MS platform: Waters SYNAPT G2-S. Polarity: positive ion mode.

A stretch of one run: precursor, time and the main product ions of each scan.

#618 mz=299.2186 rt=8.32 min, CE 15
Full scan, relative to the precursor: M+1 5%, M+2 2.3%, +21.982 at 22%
MAJOR [above 10% of base peak]	103.1318, 104.0841, 110.0804, 124.9455, 145.1116, 148.1646, 151.8350, 154.0158, 163.1322, 175.0241, 181.1058, 193.9546, 194.1581, 195.9116, 206.1085, 222.8342, 226.9717, 234.9262, 235.7699, 235.8946, 243.1880, 256.9456, 257.9618, 271.3147, 278.7365, 288.6811, 293.0384, 299.2191

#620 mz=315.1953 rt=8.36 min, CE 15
MAJOR [above 10% of base peak]	117.0716, 128.0625, 131.0386, 133.0656, 133.9301, 158.9748, 165.0650, 186.1225, 256.1544, 271.1158, 273.1871, 275.1450, 287.2718

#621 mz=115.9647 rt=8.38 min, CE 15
MAJOR [above 10% of base peak]	110.0590

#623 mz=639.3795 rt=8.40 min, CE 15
MAJOR [above 10% of base peak]	639.3702, 639.3823
MINOR [below 10%]	118.1199, 129.8326, 138.0547, 154.1567, 155.9532, 196.1690, 284.9420, 300.8870, 318.9700, 324.3658, 337.7711, 367.2227, 396.3157, 418.8878, 442.6663, 456.0827, 472.3766, 479.5816, 512.2812, 513.3792, 521.2978, 564.6254, 567.7538, 596.3351, 612.6459, 625.3615

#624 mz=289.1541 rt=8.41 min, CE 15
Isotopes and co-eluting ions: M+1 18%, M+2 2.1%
MAJOR [above 10% of base peak]	118.8512, 145.1247, 151.0603, 152.0631, 160.1107, 186.9116, 201.8275, 217.2013, 232.1457, 242.2340, 249.8449, 275.7689

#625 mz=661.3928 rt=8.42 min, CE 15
MAJOR [above 10% of base peak]	121.0647, 313.8807, 374.7141, 394.4263, 459.1147, 459.4505, 501.8289, 537.4005, 573.4144, 643.3723, 644.3707, 661.3958
MINOR [below 10%]	123.9386, 124.9986, 169.9277, 247.2026, 340.1215, 340.8873, 346.8815, 351.1064, 422.4366, 441.3338, 499.2602, 549.5569, 550.3444, 639.0294, 643.8685, 650.7497

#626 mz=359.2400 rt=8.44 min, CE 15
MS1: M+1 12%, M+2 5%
MAJOR [above 10% of base peak]	119.0867, 341.3597, 359.2427
MINOR [below 10%]	104.0609, 195.0705, 240.2658, 240.2721, 242.2811, 254.1540, 289.0826, 290.1618

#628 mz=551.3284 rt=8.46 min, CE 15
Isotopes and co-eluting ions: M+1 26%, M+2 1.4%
MAJOR [above 10% of base peak]	551.3276
MINOR [below 10%]	108.1249, 139.9453, 184.9020, 199.1688, 209.9635, 271.0043, 286.7312, 304.9650, 331.0353, 332.1235, 333.1637, 347.9420, 349.4230, 367.4354, 373.0927, 375.2065, 425.9188, 427.0262, 436.1534, 445.8179, 466.4237, 496.2600, 497.0610, 525.8109, 530.1425, 535.6430, 544.1803

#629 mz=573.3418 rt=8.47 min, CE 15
MAJOR [above 10% of base peak]	287.1456, 565.9249, 573.3412
MINOR [below 10%]	120.0018, 133.0854, 164.9279, 165.0281, 184.8879, 194.9674, 199.0384, 255.8991, 338.9150, 346.7921, 347.1951, 356.1608, 397.2776, 405.2412, 438.3527, 438.6813, 444.1458, 475.2921, 475.3610, 486.1029, 497.6937, 523.3655, 530.3145, 539.0258, 568.3471

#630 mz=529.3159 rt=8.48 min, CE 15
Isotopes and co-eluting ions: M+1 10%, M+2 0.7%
MAJOR [above 10% of base peak]	529.3157
MINOR [below 10%]	117.0657, 129.0520, 155.0659, 233.1940, 245.9273, 291.7407, 315.1782, 321.0391, 321.1494, 346.8122, 353.9800, 358.7525, 362.8717, 364.9783, 374.2250, 379.0560, 382.7927, 395.8545, 401.4173, 427.7186, 452.1750, 461.1774, 474.2130, 507.2567, 511.3357, 523.0258, 527.8117

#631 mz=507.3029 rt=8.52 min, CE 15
MAJOR [above 10% of base peak]	190.1344, 219.0539, 327.8659, 372.7211, 404.7791, 441.2551, 507.2991
MINOR [below 10%]	112.0482, 119.0007, 126.0656, 159.0394, 200.8644, 227.1256, 243.1994, 250.8503, 327.0549, 337.1399, 375.1989, 387.3107, 395.2560, 466.7314

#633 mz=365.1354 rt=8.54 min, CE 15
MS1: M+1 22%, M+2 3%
MAJOR [above 10% of base peak]	107.9395, 137.9860, 189.0363, 200.1786, 208.2322, 277.2696, 278.1292, 332.2299, 344.6794, 365.1358
MINOR [below 10%]	120.8641, 177.1009, 207.1702, 224.7586, 248.9198, 259.1660, 269.1806, 277.7903, 280.1996, 280.9263, 301.0885, 312.2096, 323.7415, 332.9004, 339.1058, 346.2370, 353.3685, 362.3061

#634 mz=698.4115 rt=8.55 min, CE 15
MAJOR [above 10% of base peak]	698.4094
MINOR [below 10%]	103.0395, 200.8428, 432.8279, 439.4455, 441.2346, 463.2588, 470.7685, 507.1485, 515.7782, 520.4194, 525.5947, 534.8626, 557.2926, 581.7759, 581.8111, 587.0840, 614.0038, 621.5650, 629.8425, 639.3768, 642.3543, 657.6923, 659.9816, 662.3624, 668.8880, 670.0536, 674.3820

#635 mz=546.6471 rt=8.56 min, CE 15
MAJOR [above 10% of base peak]	144.0918, 174.9644, 227.1322, 243.1231, 258.0937, 309.7257, 319.8217, 339.1644, 351.3854, 354.1012, 363.8255, 374.1065, 407.2038, 411.0780, 461.2647, 466.3497, 516.5601, 521.9616, 533.4150, 546.6440, 546.6531
MINOR [below 10%]	199.0965, 294.8806, 398.2523, 414.9095, 418.3344, 471.9976, 539.4550

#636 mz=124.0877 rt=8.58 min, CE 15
MAJOR [above 10% of base peak]	107.0503

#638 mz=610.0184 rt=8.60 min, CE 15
MAJOR [above 10% of base peak]	209.0159, 565.9993, 610.0208
MINOR [below 10%]	108.8786, 208.2292, 226.9512, 270.8124, 271.1119, 325.3154, 335.2693, 361.7149, 364.0688, 377.1987, 385.0897, 411.9672, 479.3055, 498.1398, 500.2175, 501.3290, 519.4577, 541.6341, 545.3204, 553.2653, 561.5532, 572.7795, 586.3419, 594.8464, 606.1829

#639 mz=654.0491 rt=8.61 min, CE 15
MAJOR [above 10% of base peak]	151.0983, 331.1734, 544.3054, 654.0471
MINOR [below 10%]	185.0824, 199.0936, 317.0163, 344.3459, 352.0356, 421.1782, 431.9803, 434.1888, 459.9417, 478.4580, 493.7619, 494.5196, 515.6052, 521.7817, 536.0871, 542.9876, 551.7929, 556.6219, 566.6313, 579.2255, 625.7087, 631.0198, 639.8620, 641.0141

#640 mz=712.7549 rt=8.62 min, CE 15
MAJOR [above 10% of base peak]	712.7474
MINOR [below 10%]	161.1173, 284.1809, 339.1573, 372.8041, 407.2065, 445.0081, 500.5917, 510.6110, 530.9435, 596.3286, 597.1960, 609.8086, 631.0067, 631.3469, 638.1071, 639.3629, 648.4302, 666.4427, 668.8655, 669.3970, 669.7286, 672.9055, 684.0558, 684.3766, 684.4312, 689.7178, 692.8915

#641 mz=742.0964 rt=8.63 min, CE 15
MAJOR [above 10% of base peak]	111.0441, 193.1248, 218.9180, 366.7978, 452.7164, 460.6566, 480.7133, 519.3156, 566.0018, 629.4426, 635.5075, 653.6008, 655.3906, 669.0520, 670.7678, 678.0535, 683.4482, 690.6318, 698.4063, 698.7162, 698.7470, 703.3950, 706.7668, 713.0791, 713.3843, 721.2853, 723.4117, 742.1004

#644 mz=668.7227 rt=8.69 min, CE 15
MAJOR [above 10% of base peak]	331.1664, 529.3051, 580.6749, 624.6992, 625.0354, 626.3136, 649.3663, 668.7246
MINOR [below 10%]	410.2134, 419.2297, 425.7048, 428.4355, 493.2632, 515.3289, 595.3507, 602.6584, 611.6624, 621.9549, 624.6891, 625.0226, 625.3748, 626.0387, 633.3685, 634.8179, 640.0178, 640.0333, 640.3761, 640.4034

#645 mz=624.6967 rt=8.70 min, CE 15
MAJOR [above 10% of base peak]	624.6951
MINOR [below 10%]	200.1011, 247.1436, 271.1497, 312.2093, 339.3235, 393.1929, 418.8276, 471.2437, 480.1068, 495.2632, 507.2797, 523.2752, 525.0836, 534.7631, 565.9938, 580.6620, 581.0029, 581.8405, 594.6683, 595.6885, 596.3387, 596.6920, 601.6727, 605.9974, 607.5618, 612.4111, 612.4261

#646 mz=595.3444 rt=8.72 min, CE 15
MAJOR [above 10% of base peak]	595.3454
MINOR [below 10%]	133.0869, 184.8877, 214.9039, 255.0534, 287.1463, 360.1937, 375.1977, 451.2280, 471.2508, 518.7205, 529.2921, 533.5136, 542.5034, 551.3162, 551.3275, 551.6525, 552.6487, 553.6351, 558.9549, 571.9873, 572.0032, 574.5806, 579.8120, 580.8071, 581.8289, 585.7861, 590.8551

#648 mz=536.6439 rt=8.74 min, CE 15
MAJOR [above 10% of base peak]	536.6441
MINOR [below 10%]	107.9764, 171.0633, 199.0945, 271.1485, 331.1684, 355.3356, 375.1982, 375.2065, 405.8083, 441.2422, 449.2351, 463.2433, 485.2654, 494.9291, 520.0604, 525.5975, 526.7955

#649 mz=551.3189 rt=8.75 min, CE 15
MAJOR [above 10% of base peak]	551.3199
MINOR [below 10%]	273.1311, 317.1562, 331.1709, 333.2534, 364.9060, 375.6973, 383.0020, 396.1150, 407.2019, 433.7760, 439.8985, 442.4886, 452.2326, 463.2374, 479.2513, 480.8387, 500.6929, 507.2682, 507.2862, 517.4227, 521.2923, 522.3105, 522.6453, 523.3022, 531.3506, 540.0262, 549.2220

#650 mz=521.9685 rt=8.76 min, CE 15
MAJOR [above 10% of base peak]	521.9689
MINOR [below 10%]	118.0943, 133.0878, 161.0965, 271.1493, 287.1448, 463.2486, 495.2563, 496.5034, 502.4093, 515.7769

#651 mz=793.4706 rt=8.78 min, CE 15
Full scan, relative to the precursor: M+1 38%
MAJOR [above 10% of base peak]	793.4722
MINOR [below 10%]	383.3398, 442.2418, 515.7747, 532.0489, 564.9230, 584.8291, 623.8390, 661.3893, 683.3680, 683.9089, 690.8997, 694.4067, 699.3546, 705.3533, 705.4130, 716.5446, 721.0266, 727.4308, 727.4662, 727.9366, 728.4303, 749.4448, 750.4337, 750.9520, 758.9355, 772.7812, 791.9619

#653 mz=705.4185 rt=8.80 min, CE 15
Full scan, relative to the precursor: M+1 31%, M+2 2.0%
MAJOR [above 10% of base peak]	705.4186
MINOR [below 10%]	662.3650

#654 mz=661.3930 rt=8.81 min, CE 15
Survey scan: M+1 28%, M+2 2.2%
MAJOR [above 10% of base peak]	661.3929
MINOR [below 10%]	618.3394

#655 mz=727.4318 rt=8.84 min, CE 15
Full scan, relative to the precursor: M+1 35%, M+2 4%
MAJOR [above 10% of base peak]	727.4316
MINOR [below 10%]	140.9924, 506.7247, 581.3198, 595.3674, 598.2827, 683.4072, 697.8068, 725.4567

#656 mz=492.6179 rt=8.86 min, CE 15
MAJOR [above 10% of base peak]	117.0726, 118.9985, 119.0874, 142.9429, 148.9661, 149.0954, 157.0855, 159.9957, 174.9990, 183.0992, 184.8901, 188.0306, 192.0425, 224.9166, 239.8793, 247.2027, 331.3706, 339.1555, 362.1591, 382.3918, 391.1848, 396.4002, 406.9479, 407.2054, 413.2566, 433.3203, 440.2935, 446.2847
